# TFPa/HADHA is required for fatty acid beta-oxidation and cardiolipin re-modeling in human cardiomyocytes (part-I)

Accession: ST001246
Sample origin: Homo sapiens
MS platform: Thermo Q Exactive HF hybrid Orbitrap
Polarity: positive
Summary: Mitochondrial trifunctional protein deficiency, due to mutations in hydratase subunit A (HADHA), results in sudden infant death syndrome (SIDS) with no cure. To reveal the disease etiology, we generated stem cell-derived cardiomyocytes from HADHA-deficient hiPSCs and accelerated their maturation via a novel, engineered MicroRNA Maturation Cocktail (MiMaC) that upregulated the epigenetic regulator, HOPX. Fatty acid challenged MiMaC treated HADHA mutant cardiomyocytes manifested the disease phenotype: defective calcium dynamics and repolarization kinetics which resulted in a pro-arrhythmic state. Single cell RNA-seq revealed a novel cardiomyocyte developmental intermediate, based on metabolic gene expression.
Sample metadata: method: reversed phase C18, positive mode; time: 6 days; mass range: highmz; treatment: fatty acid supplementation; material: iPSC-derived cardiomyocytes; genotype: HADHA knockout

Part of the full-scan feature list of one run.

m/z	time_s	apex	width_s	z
1442.9179	527	2.1e5	4	1
1463.8986	527	2.0e5	6	1
1543.9635	527	1.1e5	5	1
1464.9932	527	9.5e4	8	1
1565.9418	527	8.1e4	3	1
1520.9603	527	4.9e4	4	-
1624.9131	527	4.8e4	2	1
1398.9537	527	4.1e5	8	-
1539.9279	527	2.4e5	5	-
1541.9379	527	1.2e5	5	1
1597.8893	527	9.1e4	6	1
1657.8517	527	5.1e4	6	1
1521.9798	527	2.6e5	9	1
1529.4417	527	6.4e4	3	-
1535.8546	527	3.8e4	3	-
1722.7436	527	3.7e4	4	-
1466.4149	528	7.7e4	5	2
1655.8405	528	4.5e4	5	-
1540.9328	528	2.4e5	5	-
1399.9568	528	2.0e5	8	1
1515.4219	528	1.6e5	5	-
1605.8235	528	1.3e5	5	-
1465.9040	528	1.1e5	7	1
1557.9094	528	9.1e4	5	-
1599.8763	528	7.0e4	4	-
1544.3978	528	7.0e4	5	-
1615.8672	528	6.5e4	5	-
1663.7845	528	6.2e4	5	1
1544.8600	528	5.9e4	4	-
1573.3753	528	5.3e4	6	-
1667.7841	528	5.2e4	5	-
1625.8875	528	4.7e4	4	-
1383.3979	528	4.4e4	3	1
1563.8423	528	4.4e4	3	-
1669.7933	528	4.4e4	4	-
1713.8017	528	4.2e4	5	1
1503.0090	528	4.2e4	5	-
1512.4107	528	4.0e4	5	-
1549.8720	529	2.8e5	5	-
1479.9233	529	2.5e5	4	-
